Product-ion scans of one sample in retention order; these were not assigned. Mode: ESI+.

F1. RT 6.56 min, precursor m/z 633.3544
* 119.082	8
* 126.022	22
* 144.105	7
* 196.132	10
* 268.259	7
* 330.176	28
* 331.172	7
* 335.224	9
* 358.208	7
* 369.204	7
* 377.311	8
* 442.302	12
* 510.317	7
* 518.224	14
* 536.233	26
* 537.238	15
* 559.542	8
* 594.402	9
* 630.362	7
* 631.296	9
* 631.389	16
* 633.354	100

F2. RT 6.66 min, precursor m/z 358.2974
* 82.073	10
* 85.027	65
* 105.072	13
* 122.026	24
* 126.027	11
* 130.083	9
* 147.084	10
* 151.155	12
* 159.119	11
* 171.124	9
* 185.146	11
* 187.108	9
* 197.196	12
* 265.936	9
* 269.194	10
* 308.094	9
* 313.157	10
* 333.145	9
* 338.198	9
* 339.299	12
* 348.183	11
* 358.295	100

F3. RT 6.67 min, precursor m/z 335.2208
* 83.085	36
* 111.085	64
* 118.925	58
* 123.079	39
* 134.106	53
* 179.037	100
* 194.081	51
* 227.110	51
* 233.014	47
* 255.102	49
* 262.231	61
* 263.082	41
* 287.076	39
* 291.185	39
* 304.215	64
* 313.686	47
* 315.239	49
* 316.190	46
* 316.295	46
* 317.185	53
* 319.179	49
* 333.250	47

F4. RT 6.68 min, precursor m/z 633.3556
* 85.027	8
* 119.086	5
* 130.088	7
* 184.075	3
* 211.149	4
* 215.037	4
* 247.248	5
* 276.129	5
* 282.281	4
* 312.017	4
* 318.299	21
* 319.300	7
* 330.172	5
* 411.244	5
* 475.132	3
* 504.300	4
* 518.220	4
* 536.228	9
* 537.241	4
* 553.251	3
* 631.344	4
* 633.357	100

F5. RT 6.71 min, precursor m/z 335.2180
* 81.067	13
* 84.086	16
* 109.099	12
* 126.031	23
* 135.081	14
* 137.094	9
* 141.128	12
* 147.089	14
* 161.095	14
* 176.085	14
* 192.966	12
* 199.153	12
* 219.069	12
* 221.045	14
* 226.122	16
* 283.721	18
* 286.192	17
* 289.211	12
* 299.141	15
* 319.142	10
* 333.176	12
* 335.221	100

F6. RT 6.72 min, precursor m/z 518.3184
* 107.084	22
* 126.024	22
* 184.003	33
* 184.072	92
* 201.131	20
* 219.171	18
* 264.266	67
* 282.275	62
* 295.145	16
* 315.198	18
* 333.207	17
* 373.232	16
* 379.305	29
* 399.333	22
* 462.256	17
* 501.311	58
* 502.297	53
* 503.290	19
* 514.180	16
* 515.308	30
* 516.306	50
* 518.324	100

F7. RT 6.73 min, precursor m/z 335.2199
* 98.985	7
* 134.945	6
* 165.052	6
* 171.080	7
* 173.043	5
* 182.114	6
* 205.193	6
* 209.083	5
* 218.145	7
* 267.096	9
* 271.203	6
* 273.187	7
* 286.881	6
* 292.117	5
* 299.054	10
* 299.126	7
* 313.125	7
* 315.229	7
* 319.190	5
* 329.120	8
* 333.205	12
* 335.218	100

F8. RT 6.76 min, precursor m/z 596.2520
* 95.086	7
* 126.022	24
* 146.109	9
* 159.119	13
* 168.093	8
* 169.103	8
* 185.139	12
* 209.129	12
* 227.136	9
* 227.184	10
* 337.253	37
* 338.255	7
* 419.347	12
* 437.272	8
* 462.269	100
* 463.285	9
* 473.285	8
* 480.275	34
* 498.295	25
* 499.293	12
* 553.228	7
* 593.388	8

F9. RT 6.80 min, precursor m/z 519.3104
* 104.109	10
* 148.004	8
* 184.008	11
* 184.073	34
* 202.018	23
* 252.268	28
* 264.269	78
* 265.271	10
* 282.278	12
* 383.240	9
* 441.323	9
* 453.279	11
* 471.295	21
* 472.295	11
* 480.291	13
* 501.297	100
* 502.305	17
* 503.308	10
* 504.369	8
* 516.300	14
* 517.305	19
* 517.357	13

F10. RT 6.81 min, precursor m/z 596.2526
* 126.022	24
* 141.020	12
* 163.150	17
* 213.162	13
* 227.145	12
* 257.226	12
* 311.273	13
* 337.248	35
* 338.258	22
* 367.339	20
* 383.332	13
* 385.345	39
* 386.358	12
* 401.340	26
* 419.352	12
* 462.266	100
* 463.270	18
* 466.284	19
* 480.285	38
* 498.291	45
* 554.257	19
* 594.333	12

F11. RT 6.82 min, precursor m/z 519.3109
* 126.024	11
* 161.136	16
* 184.076	42
* 197.139	10
* 203.178	11
* 237.050	10
* 252.271	35
* 253.269	15
* 264.268	97
* 321.225	11
* 332.269	12
* 403.299	10
* 438.260	13
* 471.293	31
* 501.298	100
* 502.129	10
* 502.303	34
* 503.305	25
* 516.293	11
* 517.240	12
* 517.302	21
* 517.334	29

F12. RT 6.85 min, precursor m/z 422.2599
* 111.079	9
* 141.129	10
* 155.043	13
* 157.097	8
* 160.042	8
* 206.039	9
* 217.133	8
* 225.159	9
* 248.118	10
* 307.167	9
* 339.698	11
* 356.302	10
* 359.265	12
* 375.198	9
* 376.245	8
* 378.250	8
* 402.304	8
* 405.229	22
* 410.200	12
* 411.285	10
* 420.311	26
* 422.261	100

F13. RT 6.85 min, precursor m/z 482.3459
* 85.030	11
* 109.100	12
* 121.106	9
* 148.002	9
* 161.137	9
* 177.021	6
* 177.133	10
* 208.063	8
* 211.145	6
* 223.167	9
* 252.196	7
* 271.062	8
* 325.153	7
* 340.323	9
* 344.218	8
* 371.260	11
* 391.118	9
* 464.283	21
* 479.284	7
* 480.229	9
* 480.346	8
* 482.346	100

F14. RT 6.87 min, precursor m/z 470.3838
* 85.029	20
* 97.101	10
* 121.102	9
* 126.023	22
* 131.085	12
* 140.073	13
* 161.132	11
* 177.165	10
* 185.137	16
* 189.167	9
* 274.133	8
* 301.253	12
* 309.212	9
* 309.240	10
* 317.246	12
* 331.257	11
* 355.267	8
* 423.813	10
* 454.274	10
* 468.317	13
* 468.357	9
* 470.384	100

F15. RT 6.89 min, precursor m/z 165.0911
* 107.047	12
* 119.083	5
* 120.080	8
* 123.089	5
* 125.059	6
* 125.985	12
* 137.100	10
* 142.063	6
* 148.050	5
* 148.086	9
* 165.090	100

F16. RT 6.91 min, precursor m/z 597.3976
* 126.022	14
* 141.020	21
* 201.164	12
* 217.197	10
* 227.144	15
* 253.196	11
* 337.253	20
* 367.335	17
* 383.337	13
* 385.345	100
* 386.352	12
* 401.340	12
* 403.356	19
* 462.267	60
* 463.266	15
* 464.269	12
* 480.275	51
* 498.286	26
* 499.292	17
* 543.359	27
* 561.381	75
* 562.372	19

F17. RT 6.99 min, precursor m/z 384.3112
* 85.016	7
* 147.102	5
* 147.124	6
* 149.135	11
* 173.131	5
* 203.150	5
* 205.197	5
* 226.091	8
* 252.150	6
* 262.155	7
* 277.216	6
* 290.183	9
* 292.060	6
* 293.156	7
* 321.181	5
* 324.262	7
* 341.221	5
* 353.176	5
* 361.150	6
* 380.275	5
* 382.301	11
* 384.313	100

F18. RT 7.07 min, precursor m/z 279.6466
* 79.054	29
* 81.069	31
* 111.118	34
* 113.995	26
* 121.099	35
* 124.998	38
* 147.118	29
* 167.027	40
* 169.053	52
* 180.964	29
* 184.075	100
* 190.963	66
* 197.091	32
* 201.113	49
* 216.184	30
* 217.988	40
* 221.114	27
* 240.096	35
* 242.109	29
* 247.163	30
* 258.080	27
* 276.956	27

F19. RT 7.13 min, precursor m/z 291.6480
* 86.094	100
* 95.086	34
* 136.937	35
* 137.100	31
* 143.961	35
* 155.979	45
* 167.073	19
* 182.998	35
* 184.080	72
* 185.077	34
* 198.972	50
* 203.093	32
* 210.949	27
* 225.947	19
* 234.117	18
* 235.204	26
* 240.095	24
* 260.118	26
* 270.059	38
* 270.145	51
* 279.157	36
* 281.134	23

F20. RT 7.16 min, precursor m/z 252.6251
* 97.063	25
* 131.084	18
* 135.118	24
* 136.926	44
* 152.056	35
* 154.946	100
* 172.951	74
* 210.968	40
* 217.097	30
* 246.989	59
* 251.123	26

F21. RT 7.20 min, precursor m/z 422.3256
* 81.071	15
* 85.028	21
* 95.086	27
* 98.975	14
* 111.116	12
* 115.060	16
* 124.040	17
* 148.047	12
* 157.049	13
* 177.160	16
* 249.270	15
* 262.132	21
* 295.099	13
* 307.188	16
* 331.183	13
* 371.708	14
* 377.288	14
* 380.309	16
* 398.283	14
* 403.337	24
* 412.142	16
* 422.329	100

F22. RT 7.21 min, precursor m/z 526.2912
* 105.069	8
* 121.103	8
* 124.019	7
* 126.017	10
* 147.120	8
* 173.096	8
* 187.149	8
* 205.161	11
* 221.152	11
* 223.166	14
* 264.273	9
* 304.156	10
* 307.317	9
* 385.278	34
* 508.283	14
* 523.316	27
* 523.357	16
* 524.223	8
* 524.275	16
* 524.308	26
* 524.354	15
* 526.297	100

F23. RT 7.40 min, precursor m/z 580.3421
* 81.071	12
* 123.120	12
* 141.015	10
* 159.028	19
* 159.115	14
* 162.023	15
* 179.051	18
* 215.850	11
* 253.195	10
* 267.211	10
* 308.088	20
* 383.330	58
* 384.335	29
* 385.337	13
* 401.339	43
* 402.338	21
* 423.759	10
* 451.285	11
* 559.416	11
* 577.377	18
* 578.348	27
* 580.346	100

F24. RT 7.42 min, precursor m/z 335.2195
* 94.074	4
* 107.087	4
* 112.024	6
* 123.040	5
* 171.029	4
* 179.105	6
* 209.152	5
* 227.146	4
* 269.186	4
* 270.132	6
* 273.179	4
* 273.223	5
* 274.156	6
* 281.240	6
* 287.101	4
* 317.127	4
* 326.154	4
* 330.177	6
* 333.172	6
* 333.209	15
* 333.310	5
* 335.217	100

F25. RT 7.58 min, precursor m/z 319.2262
* 95.091	11
* 133.102	14
* 135.116	11
* 137.059	9
* 147.078	11
* 158.994	8
* 208.997	10
* 239.145	11
* 240.088	12
* 245.189	15
* 257.003	9
* 266.122	18
* 278.149	11
* 285.211	10
* 286.140	16
* 296.065	10
* 301.213	16
* 302.211	8
* 303.107	8
* 308.181	8
* 314.065	10
* 319.223	100

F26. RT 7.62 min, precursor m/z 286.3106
* 84.089	8
* 85.100	7
* 172.952	10
* 173.142	8
* 180.963	12
* 186.928	6
* 196.052	9
* 198.951	5
* 207.011	6
* 210.044	13
* 216.819	7
* 226.249	7
* 240.105	9
* 248.131	10
* 259.080	5
* 268.157	9
* 268.302	100
* 269.301	12
* 273.019	9
* 277.159	5
* 277.221	7
* 286.313	90

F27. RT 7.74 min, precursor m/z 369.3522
* 97.103	20
* 109.101	20
* 115.077	12
* 121.101	23
* 123.121	13
* 137.134	12
* 147.115	12
* 151.151	18
* 163.146	16
* 183.058	16
* 199.147	20
* 206.197	12
* 215.179	23
* 232.997	17
* 236.142	24
* 243.209	16
* 245.228	12
* 274.019	14
* 305.154	12
* 353.264	25
* 367.364	25
* 369.352	100

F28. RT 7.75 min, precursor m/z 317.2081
* 98.979	8
* 99.078	5
* 112.076	4
* 125.001	3
* 169.069	7
* 184.073	5
* 213.955	5
* 217.190	4
* 218.153	4
* 223.164	4
* 224.237	4
* 240.108	4
* 263.137	8
* 269.015	4
* 273.224	4
* 277.112	7
* 280.308	7
* 299.301	4
* 305.690	7
* 314.135	4
* 315.156	5
* 317.210	100

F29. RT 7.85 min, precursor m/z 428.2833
* 96.086	6
* 133.089	6
* 149.027	13
* 166.055	100
* 167.055	10
* 189.094	8
* 209.197	6
* 229.197	6
* 289.146	9
* 293.149	6
* 318.279	12
* 362.305	6
* 363.295	7
* 364.285	97
* 365.288	20
* 367.290	6
* 378.306	6
* 425.339	12
* 426.211	9
* 426.327	7
* 426.750	6
* 428.286	70

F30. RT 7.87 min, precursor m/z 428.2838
* 79.899	10
* 83.075	10
* 95.085	10
* 133.061	14
* 148.043	16
* 158.104	13
* 166.054	67
* 167.060	10
* 175.151	12
* 318.279	29
* 345.242	14
* 345.282	11
* 347.262	26
* 364.281	62
* 365.288	34
* 396.271	16
* 410.269	10
* 415.784	11
* 425.340	13
* 426.194	13
* 426.351	20
* 428.280	100

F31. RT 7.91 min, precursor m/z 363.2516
* 83.091	13
* 107.050	14
* 117.073	13
* 155.021	15
* 171.103	13
* 174.135	15
* 187.146	14
* 211.073	13
* 212.204	15
* 221.136	14
* 222.065	13
* 227.144	12
* 229.155	12
* 264.270	12
* 279.161	12
* 284.163	12
* 293.185	13
* 300.718	14
* 304.119	13
* 361.233	47
* 361.308	12
* 363.250	100

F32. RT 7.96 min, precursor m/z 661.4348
* 126.022	3
* 191.181	3
* 229.155	100
* 230.153	4
* 389.186	10
* 390.194	3
* 455.430	3
* 530.316	3
* 645.333	3
* 659.420	8
* 661.435	33

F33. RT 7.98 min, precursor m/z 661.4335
* 229.154	100
* 230.158	14
* 331.182	3
* 389.187	5
* 464.341	3
* 659.403	11
* 661.431	27

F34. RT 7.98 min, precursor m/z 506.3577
* 104.106	26
* 125.000	11
* 147.118	4
* 181.029	6
* 184.072	39
* 185.080	5
* 193.123	3
* 203.186	4
* 221.148	3
* 240.103	8
* 277.221	3
* 327.292	3
* 365.307	7
* 366.315	4
* 461.227	3
* 486.332	3
* 488.324	3
* 497.335	3
* 503.343	6
* 504.300	4
* 504.330	3
* 506.359	100

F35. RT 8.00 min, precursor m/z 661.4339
* 123.076	3
* 173.027	4
* 191.148	3
* 229.154	100
* 230.161	10
* 258.091	5
* 318.175	5
* 335.189	4
* 337.201	4
* 365.260	6
* 374.276	4
* 379.278	4
* 389.195	7
* 451.196	3
* 483.371	6
* 559.798	4
* 597.423	4
* 645.435	4
* 658.451	4
* 659.361	7
* 659.419	10
* 661.436	31

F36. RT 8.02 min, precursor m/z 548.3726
* 104.104	16
* 107.085	8
* 124.998	12
* 131.065	7
* 167.042	8
* 184.045	7
* 184.073	66
* 197.073	8
* 223.801	7
* 231.099	7
* 247.156	7
* 256.967	8
* 326.130	10
* 370.272	9
* 402.375	7
* 494.262	9
* 508.357	10
* 545.336	28
* 545.419	8
* 546.286	11
* 546.381	10
* 548.366	100

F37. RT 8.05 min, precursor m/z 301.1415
* 81.071	11
* 111.118	8
* 129.067	6
* 167.146	6
* 171.047	7
* 173.130	8
* 184.073	7
* 184.095	12
* 188.120	5
* 231.050	7
* 249.022	6
* 257.112	16
* 259.133	12
* 279.096	7
* 282.282	6
* 283.125	7
* 283.282	7
* 285.157	8
* 290.109	8
* 299.202	20
* 299.276	14
* 301.144	100

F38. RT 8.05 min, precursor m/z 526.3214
* 104.107	21
* 126.022	57
* 135.082	16
* 165.161	13
* 167.106	13
* 184.074	15
* 195.136	13
* 205.161	27
* 223.171	63
* 304.159	42
* 341.305	100
* 342.310	14
* 383.291	26
* 385.305	20
* 479.305	16
* 505.357	13
* 510.333	21
* 523.293	17
* 523.371	33
* 524.300	13
* 524.359	23
* 526.318	34

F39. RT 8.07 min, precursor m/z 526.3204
* 93.072	13
* 126.020	22
* 148.004	12
* 177.124	15
* 192.029	13
* 206.165	21
* 223.169	42
* 247.113	12
* 259.164	12
* 286.274	13
* 304.154	27
* 341.303	100
* 342.312	20
* 351.672	11
* 354.302	13
* 411.356	12
* 469.273	17
* 508.315	12
* 523.324	24
* 523.362	22
* 524.306	22
* 526.320	31

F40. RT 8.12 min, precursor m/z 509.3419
* 79.034	17
* 104.106	52
* 166.072	17
* 176.042	12
* 184.073	100
* 218.170	13
* 223.171	15
* 237.088	89
* 251.202	14
* 307.274	13
* 308.261	12
* 339.282	12
* 340.288	12
* 380.082	16
* 381.241	14
* 422.258	13
* 477.326	15
* 480.233	13
* 506.361	73
* 507.277	27
* 507.363	67
* 509.337	51

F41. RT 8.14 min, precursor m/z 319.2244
* 83.084	7
* 117.067	7
* 147.119	8
* 203.125	10
* 222.948	9
* 224.137	6
* 231.095	6
* 232.995	10
* 233.102	6
* 237.163	6
* 256.123	11
* 267.120	6
* 272.217	8
* 274.124	10
* 279.138	7
* 285.225	8
* 295.162	13
* 296.163	7
* 298.146	10
* 301.167	9
* 317.211	45
* 319.225	100

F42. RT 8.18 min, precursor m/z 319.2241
* 124.120	11
* 167.110	9
* 175.028	15
* 175.147	11
* 180.113	10
* 183.101	12
* 199.998	10
* 211.065	9
* 215.106	13
* 217.075	7
* 217.203	15
* 219.172	11
* 241.195	16
* 250.101	6
* 256.067	16
* 288.166	9
* 289.913	18
* 295.160	29
* 305.250	9
* 317.173	17
* 317.209	44
* 319.221	100

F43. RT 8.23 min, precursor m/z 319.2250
* 86.096	5
* 93.067	8
* 116.051	5
* 121.103	6
* 123.118	8
* 127.110	7
* 167.146	6
* 181.980	5
* 199.989	7
* 201.124	8
* 226.147	6
* 233.154	8
* 238.171	5
* 247.992	7
* 255.037	5
* 257.108	5
* 264.167	7
* 277.156	5
* 300.150	6
* 301.222	6
* 317.218	17
* 319.226	100

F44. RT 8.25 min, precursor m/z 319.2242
* 99.081	12
* 135.080	11
* 136.933	7
* 149.130	10
* 204.922	14
* 228.978	9
* 234.053	9
* 235.170	11
* 251.002	14
* 258.192	13
* 259.093	13
* 275.108	8
* 278.106	10
* 278.188	8
* 279.263	12
* 285.218	9
* 295.164	15
* 299.132	14
* 317.155	15
* 317.212	38
* 319.222	100

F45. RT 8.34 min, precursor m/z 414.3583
* 85.029	27
* 119.088	5
* 136.930	6
* 154.965	5
* 155.012	7
* 190.964	9
* 210.963	8
* 228.976	6
* 270.116	6
* 270.710	6
* 298.174	5
* 320.086	5
* 322.195	5
* 341.277	8
* 355.291	17
* 392.784	7
* 395.299	8
* 397.306	6
* 407.314	6
* 411.761	10
* 412.275	6
* 414.361	100

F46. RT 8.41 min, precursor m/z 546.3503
* 86.098	12
* 99.080	3
* 104.107	27
* 146.984	10
* 152.002	2
* 184.074	5
* 308.079	3
* 341.304	11
* 369.260	2
* 398.268	2
* 487.222	5
* 487.281	57
* 488.279	9
* 506.355	4
* 514.271	2
* 527.322	2
* 529.342	3
* 535.358	2
* 543.345	15
* 543.844	3
* 544.351	12
* 546.349	100

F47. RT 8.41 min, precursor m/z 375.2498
* 86.096	4
* 121.067	4
* 133.069	6
* 206.051	6
* 220.091	5
* 232.975	3
* 242.095	5
* 252.244	4
* 270.261	4
* 278.152	3
* 278.859	5
* 303.257	4
* 325.725	6
* 330.331	3
* 336.190	5
* 343.164	5
* 344.175	4
* 356.359	4
* 359.293	4
* 372.742	5
* 373.748	6
* 375.252	100

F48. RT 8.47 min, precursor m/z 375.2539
* 95.085	6
* 105.068	5
* 126.019	8
* 130.078	6
* 150.139	8
* 179.140	5
* 222.121	7
* 241.180	6
* 247.206	6
* 251.210	8
* 293.216	6
* 299.677	5
* 313.206	6
* 329.177	7
* 333.158	5
* 336.200	6
* 340.195	7
* 340.262	4
* 345.712	9
* 372.745	4
* 373.258	7
* 375.249	100

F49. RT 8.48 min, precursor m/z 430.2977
* 102.055	4
* 149.028	4
* 166.055	44
* 168.049	7
* 184.074	5
* 201.129	5
* 203.183	5
* 223.131	5
* 265.158	5
* 275.102	8
* 291.233	4
* 323.293	7
* 330.734	5
* 365.209	5
* 366.304	100
* 367.307	13
* 368.252	4
* 385.742	5
* 427.749	5
* 428.374	5
* 428.444	6
* 430.303	57

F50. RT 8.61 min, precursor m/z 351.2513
* 79.051	5
* 95.092	5
* 109.106	8
* 112.028	8
* 135.117	12
* 149.014	8
* 149.136	8
* 163.153	6
* 184.115	5
* 187.153	5
* 240.225	5
* 243.207	12
* 261.224	29
* 293.177	4
* 311.197	9
* 317.109	4
* 319.678	4
* 327.173	6
* 348.747	7
* 349.250	9
* 349.269	13
* 351.250	100

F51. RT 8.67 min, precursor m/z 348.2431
* 112.028	12
* 113.030	3
* 113.099	4
* 121.101	9
* 149.012	7
* 154.088	4
* 179.186	4
* 223.052	14
* 230.133	16
* 237.217	7
* 264.096	3
* 293.176	3
* 300.238	6
* 311.191	22
* 312.195	8
* 314.202	3
* 325.744	3
* 329.163	4
* 329.197	13
* 329.271	5
* 346.237	10
* 348.242	100

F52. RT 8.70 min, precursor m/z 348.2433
* 81.069	12
* 112.028	32
* 121.033	13
* 131.002	11
* 131.086	5
* 137.100	8
* 159.120	6
* 165.078	5
* 167.024	6
* 190.984	5
* 223.049	8
* 226.033	7
* 230.140	35
* 254.289	7
* 293.182	8
* 296.127	6
* 304.162	6
* 311.181	16
* 312.191	8
* 329.203	16
* 346.256	8
* 348.241	100

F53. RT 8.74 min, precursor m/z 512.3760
* 104.107	4
* 112.027	8
* 123.117	4
* 223.055	4
* 230.136	18
* 237.221	4
* 293.182	6
* 311.192	16
* 312.185	3
* 329.200	13
* 330.195	4
* 341.313	3
* 348.243	100
* 348.745	35
* 349.241	7
* 349.741	6
* 509.379	5
* 510.392	6

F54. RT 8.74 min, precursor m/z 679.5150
* 230.136	7
* 311.194	12
* 329.199	3
* 348.243	45
* 348.745	24
* 349.745	4
* 351.250	100
* 352.255	15
* 353.260	3
* 512.373	19
* 512.873	21
* 513.380	10
* 537.484	3

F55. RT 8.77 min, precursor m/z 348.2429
* 83.083	3
* 97.066	2
* 112.029	8
* 121.034	4
* 121.104	4
* 131.001	7
* 149.013	10
* 167.024	4
* 205.040	2
* 219.205	2
* 223.050	8
* 230.135	8
* 237.223	4
* 293.179	3
* 311.189	29
* 311.257	3
* 312.196	3
* 313.185	2
* 315.182	3
* 329.200	22
* 346.246	2
* 348.242	100

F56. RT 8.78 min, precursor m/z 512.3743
* 112.029	6
* 193.117	4
* 230.136	10
* 293.179	4
* 311.189	16
* 311.257	3
* 312.193	4
* 329.197	8
* 348.243	100
* 348.744	25
* 349.246	7
* 367.216	5
* 509.380	3
* 510.384	5
* 512.370	14

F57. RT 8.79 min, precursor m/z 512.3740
* 112.033	7
* 124.996	4
* 130.999	4
* 149.012	4
* 193.115	4
* 223.046	8
* 230.139	21
* 293.180	14
* 311.189	31
* 313.194	4
* 329.201	14
* 342.306	4
* 348.241	100
* 348.706	4
* 348.745	52
* 349.247	15
* 385.220	6
* 474.307	5
* 475.378	5
* 504.214	4
* 509.393	7
* 510.392	17

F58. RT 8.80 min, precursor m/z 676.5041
* 311.190	8
* 329.196	5
* 348.244	54
* 348.745	21
* 349.246	9
* 351.252	100
* 352.249	10
* 501.388	3
* 512.373	34
* 512.872	25
* 513.374	7
* 513.844	4
* 514.367	4
* 537.484	3
* 673.469	7

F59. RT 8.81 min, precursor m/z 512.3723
* 112.027	14
* 126.022	12
* 135.119	6
* 137.092	6
* 193.111	10
* 223.044	10
* 230.133	26
* 293.171	7
* 311.189	23
* 329.202	19
* 330.209	7
* 348.243	100
* 348.744	47
* 349.244	20
* 367.214	8
* 413.217	7
* 462.263	7
* 480.280	12
* 509.384	10
* 510.355	9
* 510.396	18
* 512.366	30

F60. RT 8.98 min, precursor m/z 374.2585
* 79.053	4
* 81.071	4
* 95.085	4
* 112.029	8
* 123.116	3
* 131.003	10
* 149.013	12
* 161.133	3
* 167.024	5
* 175.145	2
* 206.124	4
* 223.049	4
* 243.147	7
* 245.227	7
* 263.239	8
* 264.244	4
* 319.194	5
* 337.206	29
* 337.273	3
* 338.208	10
* 355.212	3
* 374.259	100

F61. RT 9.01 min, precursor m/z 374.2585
* 95.086	3
* 109.100	2
* 112.030	6
* 121.036	3
* 131.003	11
* 149.013	11
* 163.150	3
* 167.024	9
* 197.121	5
* 206.127	8
* 223.049	3
* 243.138	3
* 245.227	5
* 263.237	7
* 319.194	8
* 337.207	36
* 337.275	3
* 338.207	5
* 338.275	3
* 339.211	2
* 355.213	2
* 374.258	100

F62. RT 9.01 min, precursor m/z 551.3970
* 112.029	4
* 131.001	4
* 149.012	3
* 197.121	5
* 206.125	10
* 243.144	13
* 263.240	3
* 319.195	3
* 337.206	13
* 338.208	6
* 374.258	100
* 374.761	37
* 375.260	9

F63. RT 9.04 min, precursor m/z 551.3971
* 131.004	4
* 149.015	8
* 197.121	5
* 206.125	5
* 243.148	5
* 319.196	5
* 337.207	14
* 374.259	100
* 374.761	39
* 375.261	8
* 551.398	5

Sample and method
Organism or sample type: Mus musculus
MS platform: maXis
Study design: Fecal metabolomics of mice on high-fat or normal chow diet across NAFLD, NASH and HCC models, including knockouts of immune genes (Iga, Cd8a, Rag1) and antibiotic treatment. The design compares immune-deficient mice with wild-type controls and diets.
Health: NASH, obesity, ABX
Material: feces
Strain: C57Bl/6
Method: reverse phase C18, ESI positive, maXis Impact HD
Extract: ethanol-water (9:1)
Treatment: high-fat diet
Time: 6 months
Antibiotics: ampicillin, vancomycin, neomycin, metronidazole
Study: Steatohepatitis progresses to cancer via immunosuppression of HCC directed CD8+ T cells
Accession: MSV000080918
